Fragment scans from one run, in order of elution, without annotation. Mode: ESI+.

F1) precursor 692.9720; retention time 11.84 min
```text
692.970 Th, 999
689.466 Th, 93
468.308 Th, 78
417.270 Th, 73
117.095 Th, 71
439.287 Th, 67
681.452 Th, 64
554.373 Th, 59
226.956 Th, 55
689.716 Th, 55
438.297 Th, 54
454.292 Th, 54
233.178 Th, 52
525.366 Th, 51
175.137 Th, 50
475.312 Th, 50
157.129 Th, 49
403.250 Th, 48
```

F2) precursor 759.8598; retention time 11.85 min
```text
759.860 Th, 999
489.326 Th, 53
409.270 Th, 51
460.304 Th, 48
467.315 Th, 47
496.334 Th, 47
518.349 Th, 45
438.292 Th, 43
737.503 Th, 40
380.249 Th, 40
431.285 Th, 39
447.297 Th, 37
402.263 Th, 37
117.096 Th, 36
433.280 Th, 35
389.254 Th, 31
175.136 Th, 31
679.462 Th, 30
```

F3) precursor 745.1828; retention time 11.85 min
```text
745.183 Th, 999
725.837 Th, 253
725.504 Th, 224
726.171 Th, 165
438.292 Th, 96
467.312 Th, 85
409.272 Th, 76
726.508 Th, 75
496.333 Th, 73
447.297 Th, 70
525.353 Th, 64
737.508 Th, 63
505.338 Th, 61
438.793 Th, 59
380.254 Th, 56
563.378 Th, 55
389.255 Th, 52
679.460 Th, 48
```

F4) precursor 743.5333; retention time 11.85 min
```text
740.511 Th, 999
740.846 Th, 610
740.178 Th, 566
725.501 Th, 308
725.836 Th, 306
741.181 Th, 305
726.171 Th, 187
438.294 Th, 150
741.513 Th, 138
467.313 Th, 136
409.273 Th, 123
737.506 Th, 122
621.421 Th, 112
447.297 Th, 112
679.462 Th, 109
525.356 Th, 101
496.333 Th, 91
563.381 Th, 90
```

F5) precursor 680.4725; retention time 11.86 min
```text
678.207 Th, 999
677.414 Th, 921
678.461 Th, 839
677.957 Th, 596
678.414 Th, 412
678.706 Th, 320
117.096 Th, 289
680.474 Th, 229
410.261 Th, 225
526.345 Th, 214
417.267 Th, 186
562.377 Th, 180
403.255 Th, 172
175.138 Th, 170
677.224 Th, 166
599.394 Th, 160
533.855 Th, 158
678.965 Th, 157
```

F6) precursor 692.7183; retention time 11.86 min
```text
692.719 Th, 999
689.452 Th, 84
117.096 Th, 78
525.354 Th, 65
467.316 Th, 55
690.471 Th, 55
438.292 Th, 53
612.415 Th, 51
447.288 Th, 51
689.212 Th, 50
554.876 Th, 47
598.404 Th, 46
621.414 Th, 44
569.377 Th, 42
453.294 Th, 42
496.334 Th, 42
518.347 Th, 41
157.127 Th, 41
```

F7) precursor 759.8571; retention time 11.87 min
```text
759.858 Th, 999
431.283 Th, 56
460.305 Th, 53
496.331 Th, 47
489.325 Th, 45
438.291 Th, 45
467.312 Th, 44
402.262 Th, 42
117.096 Th, 41
447.296 Th, 41
737.506 Th, 38
409.271 Th, 36
525.353 Th, 35
665.447 Th, 34
547.367 Th, 32
723.487 Th, 32
563.378 Th, 31
518.345 Th, 30
```

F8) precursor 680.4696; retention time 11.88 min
```text
677.408 Th, 999
678.455 Th, 836
678.205 Th, 723
677.955 Th, 685
678.704 Th, 652
677.462 Th, 513
117.096 Th, 302
439.279 Th, 261
678.959 Th, 254
677.211 Th, 253
482.326 Th, 226
175.137 Th, 225
680.469 Th, 220
677.707 Th, 210
548.361 Th, 207
438.290 Th, 204
133.088 Th, 197
525.351 Th, 196
```

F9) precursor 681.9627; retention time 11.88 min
```text
681.959 Th, 999
678.451 Th, 88
679.454 Th, 80
446.289 Th, 72
678.204 Th, 65
424.279 Th, 58
439.285 Th, 54
678.705 Th, 52
504.324 Th, 52
519.338 Th, 51
496.334 Th, 49
554.379 Th, 47
678.968 Th, 46
388.242 Th, 45
447.291 Th, 45
511.337 Th, 43
417.267 Th, 42
432.277 Th, 42
```

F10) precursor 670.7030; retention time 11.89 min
```text
670.702 Th, 999
667.450 Th, 254
667.202 Th, 223
667.700 Th, 154
562.372 Th, 71
526.348 Th, 54
504.331 Th, 54
511.333 Th, 53
667.957 Th, 53
446.290 Th, 52
453.292 Th, 47
410.258 Th, 46
99.084 Th, 45
666.955 Th, 43
432.273 Th, 42
395.253 Th, 40
656.195 Th, 40
482.311 Th, 40
```

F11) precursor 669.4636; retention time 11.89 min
```text
667.201 Th, 999
666.207 Th, 822
666.460 Th, 778
667.451 Th, 707
666.951 Th, 594
667.698 Th, 437
665.961 Th, 434
666.713 Th, 391
667.950 Th, 294
667.790 Th, 164
226.954 Th, 163
468.299 Th, 151
656.195 Th, 112
555.370 Th, 106
432.276 Th, 94
381.241 Th, 92
540.360 Th, 92
519.334 Th, 91
```

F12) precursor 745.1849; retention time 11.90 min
```text
745.184 Th, 999
438.292 Th, 87
467.313 Th, 82
496.334 Th, 75
725.501 Th, 71
447.296 Th, 67
725.837 Th, 65
737.506 Th, 65
525.356 Th, 61
409.271 Th, 60
389.255 Th, 53
726.170 Th, 52
117.095 Th, 50
679.462 Th, 50
505.338 Th, 46
554.375 Th, 45
563.380 Th, 42
380.250 Th, 41
```

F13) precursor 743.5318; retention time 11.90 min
```text
740.510 Th, 999
467.312 Th, 645
740.177 Th, 611
740.844 Th, 545
496.335 Th, 543
438.292 Th, 542
737.504 Th, 516
409.270 Th, 510
447.295 Th, 488
679.463 Th, 434
505.339 Th, 409
725.499 Th, 407
525.356 Th, 401
621.421 Th, 392
389.255 Th, 357
725.836 Th, 354
117.096 Th, 352
563.378 Th, 299
```

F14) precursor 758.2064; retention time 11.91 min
```text
117.095 Th, 999
489.325 Th, 997
438.292 Th, 961
460.304 Th, 883
547.369 Th, 872
431.282 Th, 866
402.263 Th, 859
518.345 Th, 829
467.313 Th, 816
175.137 Th, 783
447.296 Th, 770
737.507 Th, 751
433.281 Th, 723
496.332 Th, 710
679.465 Th, 706
665.448 Th, 695
549.363 Th, 694
389.255 Th, 690
```

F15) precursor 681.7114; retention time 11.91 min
```text
681.710 Th, 999
678.450 Th, 69
678.210 Th, 67
117.095 Th, 57
679.458 Th, 42
496.330 Th, 40
512.328 Th, 38
447.286 Th, 38
389.250 Th, 36
554.377 Th, 36
525.353 Th, 34
584.390 Th, 33
461.297 Th, 33
409.266 Th, 33
482.313 Th, 33
453.294 Th, 32
99.085 Th, 32
548.368 Th, 32
```

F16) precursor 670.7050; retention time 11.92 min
```text
670.702 Th, 999
667.202 Th, 135
667.451 Th, 109
667.701 Th, 75
475.307 Th, 52
453.299 Th, 51
526.348 Th, 44
489.323 Th, 42
439.287 Th, 37
577.377 Th, 37
533.345 Th, 36
667.952 Th, 35
598.401 Th, 34
405.250 Th, 33
410.272 Th, 33
511.338 Th, 33
395.251 Th, 32
490.314 Th, 31
```

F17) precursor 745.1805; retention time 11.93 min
```text
745.181 Th, 999
438.289 Th, 84
467.311 Th, 76
409.269 Th, 74
496.332 Th, 68
737.502 Th, 65
447.294 Th, 62
525.352 Th, 56
679.458 Th, 54
380.249 Th, 49
554.372 Th, 48
117.095 Th, 48
467.813 Th, 47
505.336 Th, 47
621.418 Th, 47
389.253 Th, 45
563.376 Th, 40
496.835 Th, 39
```

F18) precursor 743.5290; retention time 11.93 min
```text
740.505 Th, 999
467.312 Th, 927
438.289 Th, 858
447.294 Th, 829
679.461 Th, 796
496.332 Th, 751
737.501 Th, 740
409.270 Th, 687
525.352 Th, 641
505.334 Th, 592
621.419 Th, 523
389.252 Th, 501
563.377 Th, 478
175.137 Th, 468
117.095 Th, 455
554.372 Th, 445
467.811 Th, 440
380.248 Th, 435
```

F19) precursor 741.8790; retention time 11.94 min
```text
438.289 Th, 999
496.331 Th, 912
467.312 Th, 870
409.268 Th, 804
525.353 Th, 793
447.295 Th, 741
737.500 Th, 675
679.462 Th, 615
380.248 Th, 561
505.335 Th, 559
389.252 Th, 538
740.176 Th, 524
467.812 Th, 520
621.419 Th, 519
554.375 Th, 492
563.377 Th, 487
117.095 Th, 475
438.793 Th, 450
```

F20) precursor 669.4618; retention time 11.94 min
```text
666.459 Th, 999
666.207 Th, 916
666.951 Th, 812
667.200 Th, 665
667.449 Th, 626
666.708 Th, 507
665.955 Th, 466
226.954 Th, 420
667.701 Th, 262
117.095 Th, 252
505.324 Th, 189
667.794 Th, 181
666.767 Th, 173
87.048 Th, 170
417.267 Th, 166
548.356 Th, 162
667.940 Th, 157
620.407 Th, 149
```

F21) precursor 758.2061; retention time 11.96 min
```text
467.311 Th, 999
409.269 Th, 928
117.095 Th, 907
438.291 Th, 894
431.283 Th, 891
737.505 Th, 889
460.304 Th, 852
525.353 Th, 825
496.330 Th, 825
447.292 Th, 795
665.447 Th, 786
175.137 Th, 779
518.344 Th, 766
489.324 Th, 739
433.278 Th, 720
723.489 Th, 710
389.252 Th, 703
621.417 Th, 679
```

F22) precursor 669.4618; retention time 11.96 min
```text
666.459 Th, 999
666.206 Th, 624
665.958 Th, 582
667.198 Th, 570
667.445 Th, 559
666.709 Th, 547
666.955 Th, 482
226.953 Th, 254
667.696 Th, 252
468.303 Th, 169
158.968 Th, 162
467.309 Th, 157
453.301 Th, 153
540.363 Th, 148
157.125 Th, 143
511.337 Th, 130
667.949 Th, 129
533.348 Th, 124
```

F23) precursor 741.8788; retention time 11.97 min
```text
467.312 Th, 999
438.290 Th, 983
496.332 Th, 925
737.503 Th, 821
525.353 Th, 760
409.270 Th, 732
447.295 Th, 723
679.461 Th, 680
505.335 Th, 651
389.253 Th, 614
554.375 Th, 567
380.249 Th, 563
621.420 Th, 546
563.378 Th, 537
117.095 Th, 517
438.792 Th, 453
496.832 Th, 451
467.815 Th, 436
```

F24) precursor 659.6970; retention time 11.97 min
```text
659.696 Th, 999
656.440 Th, 184
656.193 Th, 180
656.694 Th, 136
656.942 Th, 75
504.330 Th, 47
598.401 Th, 42
569.379 Th, 41
453.296 Th, 39
651.423 Th, 37
467.309 Th, 37
562.372 Th, 36
424.273 Th, 36
226.954 Th, 35
511.340 Th, 33
655.952 Th, 32
496.331 Th, 31
526.343 Th, 31
```

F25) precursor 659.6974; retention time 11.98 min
```text
659.697 Th, 999
656.438 Th, 140
656.196 Th, 102
656.699 Th, 100
117.094 Th, 65
656.951 Th, 53
424.275 Th, 51
511.337 Th, 50
447.293 Th, 42
410.261 Th, 38
533.348 Th, 36
438.288 Th, 35
562.369 Th, 35
175.136 Th, 35
409.267 Th, 35
504.328 Th, 35
482.316 Th, 35
591.397 Th, 34
```

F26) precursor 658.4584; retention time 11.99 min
```text
656.193 Th, 999
656.441 Th, 614
655.942 Th, 613
656.695 Th, 454
656.942 Th, 161
438.297 Th, 155
453.300 Th, 138
395.257 Th, 135
548.361 Th, 135
482.318 Th, 119
475.308 Th, 111
591.391 Th, 109
591.898 Th, 106
533.349 Th, 104
431.286 Th, 101
555.366 Th, 99
555.862 Th, 98
467.309 Th, 96
```

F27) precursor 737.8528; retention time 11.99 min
```text
438.290 Th, 999
447.296 Th, 957
467.312 Th, 926
409.270 Th, 892
117.095 Th, 790
505.339 Th, 758
621.421 Th, 735
496.335 Th, 707
175.137 Th, 681
679.462 Th, 674
563.376 Th, 617
525.353 Th, 614
389.255 Th, 613
554.374 Th, 517
233.178 Th, 449
186.129 Th, 440
380.247 Th, 429
115.080 Th, 355
```

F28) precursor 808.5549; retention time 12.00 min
```text
808.557 Th, 999
759.858 Th, 57
157.127 Th, 52
438.292 Th, 50
504.331 Th, 46
446.290 Th, 44
417.266 Th, 43
533.351 Th, 42
745.182 Th, 41
475.308 Th, 39
795.541 Th, 36
467.314 Th, 36
505.337 Th, 35
496.335 Th, 35
175.137 Th, 34
405.248 Th, 33
591.395 Th, 32
446.790 Th, 32
```

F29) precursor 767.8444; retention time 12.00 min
```text
745.182 Th, 999
744.850 Th, 841
745.520 Th, 639
745.852 Th, 420
764.525 Th, 145
764.188 Th, 135
746.191 Th, 120
764.858 Th, 84
226.956 Th, 79
765.190 Th, 64
746.517 Th, 59
765.516 Th, 48
765.274 Th, 39
117.096 Th, 31
```

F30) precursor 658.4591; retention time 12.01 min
```text
656.194 Th, 999
656.445 Th, 849
655.940 Th, 539
656.694 Th, 373
439.285 Th, 295
424.277 Th, 281
117.094 Th, 263
409.270 Th, 248
157.127 Th, 223
496.331 Th, 221
482.307 Th, 220
438.288 Th, 217
467.315 Th, 215
526.344 Th, 207
446.287 Th, 204
402.255 Th, 200
424.778 Th, 198
637.409 Th, 194
```

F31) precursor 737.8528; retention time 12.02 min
```text
409.270 Th, 999
117.095 Th, 911
438.289 Th, 898
505.335 Th, 879
447.294 Th, 867
467.312 Th, 857
496.334 Th, 761
679.461 Th, 761
621.419 Th, 739
175.137 Th, 677
563.375 Th, 666
525.354 Th, 587
389.253 Th, 585
380.251 Th, 515
233.177 Th, 444
554.372 Th, 409
186.126 Th, 394
438.793 Th, 348
```

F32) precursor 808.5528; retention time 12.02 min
```text
808.554 Th, 999
504.326 Th, 67
117.094 Th, 51
759.857 Th, 50
175.136 Th, 46
759.521 Th, 44
533.350 Th, 43
737.506 Th, 42
475.307 Th, 42
496.331 Th, 37
438.289 Th, 37
760.191 Th, 37
505.337 Th, 37
562.374 Th, 37
447.294 Th, 37
795.546 Th, 35
446.291 Th, 35
745.515 Th, 33
```

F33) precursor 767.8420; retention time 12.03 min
```text
745.182 Th, 999
744.846 Th, 942
745.514 Th, 782
745.849 Th, 333
764.524 Th, 191
764.191 Th, 169
746.183 Th, 167
764.855 Th, 107
226.953 Th, 77
765.192 Th, 68
746.520 Th, 48
765.519 Th, 40
729.236 Th, 31
765.015 Th, 30
```

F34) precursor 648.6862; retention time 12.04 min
```text
648.687 Th, 999
645.432 Th, 235
645.686 Th, 187
645.182 Th, 177
646.917 Th, 81
646.426 Th, 76
645.936 Th, 70
117.096 Th, 64
511.335 Th, 50
525.357 Th, 49
409.266 Th, 48
644.922 Th, 47
569.371 Th, 42
623.392 Th, 41
475.303 Th, 41
395.252 Th, 39
115.080 Th, 38
504.327 Th, 38
```

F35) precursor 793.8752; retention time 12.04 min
```text
793.878 Th, 999
744.843 Th, 177
745.181 Th, 171
745.510 Th, 116
424.274 Th, 66
117.094 Th, 63
380.243 Th, 62
467.312 Th, 59
496.333 Th, 54
453.295 Th, 53
186.127 Th, 50
409.271 Th, 49
745.850 Th, 47
511.331 Th, 46
482.314 Th, 42
505.335 Th, 41
157.126 Th, 40
540.354 Th, 40
```

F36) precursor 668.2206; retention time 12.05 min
```text
666.206 Th, 999
666.455 Th, 993
665.953 Th, 898
666.704 Th, 528
226.954 Th, 486
496.330 Th, 402
117.094 Th, 356
554.371 Th, 330
409.271 Th, 290
438.289 Th, 281
467.309 Th, 271
460.302 Th, 262
648.935 Th, 254
583.394 Th, 253
496.827 Th, 234
447.291 Th, 232
554.873 Th, 232
621.415 Th, 212
```

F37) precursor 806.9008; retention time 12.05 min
```text
117.095 Th, 999
467.309 Th, 792
475.313 Th, 753
496.331 Th, 734
679.460 Th, 673
99.084 Th, 640
438.285 Th, 622
563.380 Th, 605
562.371 Th, 582
759.852 Th, 575
525.352 Th, 516
233.177 Th, 513
405.247 Th, 513
175.136 Th, 511
446.288 Th, 500
759.515 Th, 498
695.454 Th, 489
504.330 Th, 485
```

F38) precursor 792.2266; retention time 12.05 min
```text
745.178 Th, 999
117.095 Th, 741
789.206 Th, 636
744.845 Th, 571
745.516 Th, 494
496.331 Th, 462
438.292 Th, 458
175.135 Th, 443
540.353 Th, 422
447.293 Th, 418
233.177 Th, 414
745.846 Th, 371
621.420 Th, 370
789.543 Th, 363
788.871 Th, 358
511.337 Th, 346
482.315 Th, 340
467.308 Th, 337
```

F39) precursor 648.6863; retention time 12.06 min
```text
648.688 Th, 999
645.432 Th, 156
645.181 Th, 124
645.678 Th, 109
117.095 Th, 76
646.433 Th, 68
645.943 Th, 66
482.316 Th, 65
646.928 Th, 64
424.279 Th, 51
504.331 Th, 51
447.292 Th, 50
380.251 Th, 49
511.333 Th, 49
467.316 Th, 47
577.374 Th, 46
431.284 Th, 45
489.324 Th, 44
```

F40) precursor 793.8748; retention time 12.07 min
```text
793.878 Th, 999
745.178 Th, 136
744.846 Th, 117
745.516 Th, 76
117.095 Th, 72
482.315 Th, 69
438.291 Th, 59
511.340 Th, 59
409.268 Th, 55
467.310 Th, 54
453.293 Th, 54
424.276 Th, 53
175.136 Th, 50
157.124 Th, 50
540.355 Th, 46
496.331 Th, 43
525.348 Th, 42
767.513 Th, 40
```

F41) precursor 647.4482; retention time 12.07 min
```text
645.180 Th, 999
645.433 Th, 930
644.927 Th, 557
645.678 Th, 475
645.930 Th, 300
482.317 Th, 268
424.271 Th, 209
525.356 Th, 207
497.317 Th, 197
175.139 Th, 192
417.264 Th, 191
504.324 Th, 175
562.379 Th, 174
158.970 Th, 163
489.319 Th, 161
496.333 Th, 159
467.813 Th, 154
547.358 Th, 153
```

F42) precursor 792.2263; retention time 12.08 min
```text
745.177 Th, 999
117.095 Th, 895
745.514 Th, 731
744.843 Th, 702
467.308 Th, 573
482.318 Th, 566
569.377 Th, 554
789.206 Th, 534
525.352 Th, 534
540.357 Th, 520
395.254 Th, 503
233.178 Th, 486
175.135 Th, 473
447.293 Th, 462
453.294 Th, 440
511.333 Th, 431
496.330 Th, 425
157.126 Th, 410
```

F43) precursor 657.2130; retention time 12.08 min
```text
409.274 Th, 999
497.327 Th, 937
525.352 Th, 832
467.312 Th, 813
117.094 Th, 763
483.304 Th, 716
447.290 Th, 707
547.364 Th, 682
468.305 Th, 662
460.299 Th, 654
496.323 Th, 654
496.827 Th, 654
511.334 Th, 620
389.251 Th, 596
402.262 Th, 592
554.370 Th, 587
570.368 Th, 587
576.386 Th, 585
```

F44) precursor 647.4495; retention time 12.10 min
```text
645.436 Th, 999
645.188 Th, 918
644.937 Th, 746
645.684 Th, 471
496.339 Th, 391
409.270 Th, 382
525.349 Th, 352
417.262 Th, 329
511.333 Th, 328
424.774 Th, 294
438.294 Th, 293
634.433 Th, 277
431.279 Th, 268
389.256 Th, 264
496.834 Th, 261
117.096 Th, 259
453.298 Th, 252
419.263 Th, 246
```

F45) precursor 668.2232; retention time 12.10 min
```text
666.208 Th, 999
666.460 Th, 822
665.964 Th, 601
666.712 Th, 582
496.333 Th, 547
447.291 Th, 537
438.289 Th, 492
648.688 Th, 407
467.314 Th, 392
648.436 Th, 387
505.323 Th, 348
621.409 Th, 340
158.969 Th, 333
226.955 Th, 326
583.393 Th, 317
592.386 Th, 316
409.269 Th, 315
438.792 Th, 303
```

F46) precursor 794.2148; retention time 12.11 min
```text
794.215 Th, 999
745.183 Th, 133
745.516 Th, 93
117.094 Th, 93
744.848 Th, 89
453.297 Th, 89
438.289 Th, 87
467.310 Th, 87
511.336 Th, 78
447.294 Th, 68
540.359 Th, 67
482.317 Th, 61
569.378 Th, 58
424.276 Th, 57
409.268 Th, 57
395.255 Th, 55
175.137 Th, 54
525.354 Th, 47
```

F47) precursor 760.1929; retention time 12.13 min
```text
760.193 Th, 999
438.293 Th, 118
467.314 Th, 116
496.334 Th, 116
409.270 Th, 115
175.137 Th, 99
460.303 Th, 99
431.285 Th, 94
737.503 Th, 91
117.095 Th, 91
380.251 Th, 85
525.355 Th, 81
621.422 Th, 76
447.297 Th, 68
389.254 Th, 68
679.462 Th, 66
489.327 Th, 65
554.379 Th, 64
```

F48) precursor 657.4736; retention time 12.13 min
```text
467.313 Th, 999
554.380 Th, 733
409.272 Th, 729
525.356 Th, 693
496.336 Th, 648
438.292 Th, 643
117.095 Th, 570
389.252 Th, 519
583.400 Th, 506
425.264 Th, 488
525.850 Th, 488
380.246 Th, 463
447.301 Th, 458
518.343 Th, 455
402.266 Th, 450
467.819 Th, 450
460.300 Th, 444
505.343 Th, 396
```

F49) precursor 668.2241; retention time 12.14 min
```text
666.212 Th, 999
665.957 Th, 772
666.458 Th, 711
648.695 Th, 550
648.434 Th, 540
648.938 Th, 483
525.358 Th, 459
409.271 Th, 418
563.363 Th, 414
467.316 Th, 412
496.331 Th, 372
447.295 Th, 362
117.097 Th, 357
525.859 Th, 332
621.414 Th, 327
554.370 Th, 324
438.789 Th, 317
175.138 Th, 316
```

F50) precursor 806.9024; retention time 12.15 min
```text
117.096 Th, 999
496.336 Th, 875
475.306 Th, 869
438.290 Th, 795
737.506 Th, 771
175.137 Th, 728
795.550 Th, 727
157.125 Th, 725
447.292 Th, 668
562.369 Th, 655
446.287 Th, 559
467.312 Th, 542
388.248 Th, 539
695.453 Th, 535
359.225 Th, 526
533.350 Th, 524
563.377 Th, 512
504.329 Th, 502
```

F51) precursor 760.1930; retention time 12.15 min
```text
760.193 Th, 999
438.288 Th, 138
467.312 Th, 123
409.273 Th, 119
496.335 Th, 108
117.095 Th, 105
554.372 Th, 101
447.294 Th, 98
175.136 Th, 96
737.507 Th, 95
389.255 Th, 94
563.375 Th, 93
505.336 Th, 91
431.283 Th, 87
438.795 Th, 84
460.303 Th, 82
525.357 Th, 79
186.130 Th, 75
```

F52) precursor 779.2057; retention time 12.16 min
```text
779.206 Th, 999
117.095 Th, 91
759.528 Th, 90
467.309 Th, 82
525.355 Th, 79
496.334 Th, 76
759.864 Th, 74
447.294 Th, 73
518.347 Th, 70
460.301 Th, 66
175.136 Th, 65
438.290 Th, 62
409.266 Th, 61
186.128 Th, 57
489.324 Th, 56
723.490 Th, 56
431.282 Th, 52
433.276 Th, 50
```

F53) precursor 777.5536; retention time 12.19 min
```text
774.532 Th, 999
774.199 Th, 813
759.522 Th, 716
117.096 Th, 539
759.860 Th, 517
774.874 Th, 507
175.138 Th, 455
460.305 Th, 401
467.310 Th, 390
186.128 Th, 372
402.263 Th, 362
433.282 Th, 361
775.201 Th, 343
431.281 Th, 342
496.329 Th, 338
233.179 Th, 337
87.048 Th, 327
409.270 Th, 322
```

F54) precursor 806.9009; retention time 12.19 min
```text
795.544 Th, 999
504.331 Th, 918
117.095 Th, 873
447.298 Th, 849
175.136 Th, 846
446.288 Th, 768
525.354 Th, 745
389.255 Th, 727
431.285 Th, 651
157.124 Th, 649
621.419 Th, 635
505.335 Th, 606
737.504 Th, 581
759.861 Th, 579
753.509 Th, 575
738.497 Th, 563
475.310 Th, 541
395.252 Th, 521
```

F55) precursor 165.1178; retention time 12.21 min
```text
107.065 Th, 999
124.091 Th, 631
148.091 Th, 129
66.040 Th, 121
83.064 Th, 63
108.069 Th, 57
120.085 Th, 52
```

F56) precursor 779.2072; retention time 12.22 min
```text
779.205 Th, 999
760.193 Th, 82
759.523 Th, 74
759.859 Th, 72
777.027 Th, 71
547.367 Th, 58
679.460 Th, 56
117.096 Th, 54
447.300 Th, 53
157.126 Th, 50
776.783 Th, 48
438.285 Th, 44
87.048 Th, 43
518.351 Th, 42
723.493 Th, 41
489.319 Th, 41
491.321 Th, 41
776.529 Th, 40
```

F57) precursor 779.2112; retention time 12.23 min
```text
779.207 Th, 999
759.850 Th, 87
776.760 Th, 85
117.094 Th, 85
467.312 Th, 82
389.250 Th, 81
777.022 Th, 70
157.126 Th, 65
525.354 Th, 58
737.502 Th, 55
460.313 Th, 51
679.460 Th, 51
777.535 Th, 51
175.134 Th, 50
621.423 Th, 49
760.190 Th, 49
518.352 Th, 47
547.373 Th, 45
```

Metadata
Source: Mus musculus
Mass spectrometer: impact
Preparation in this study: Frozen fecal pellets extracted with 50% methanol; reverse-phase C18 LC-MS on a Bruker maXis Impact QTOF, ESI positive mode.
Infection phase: post
Health: Chagas disease (infected)
Method: LC-MS C18 positive ESI, maXis Impact
Time: day 17 post-infection
Extract: 50% methanol
Material: feces
Latitude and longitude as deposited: 32.84 N, 117.26 W
Treatment: Trypanosoma cruzi infection (CL+Luc)
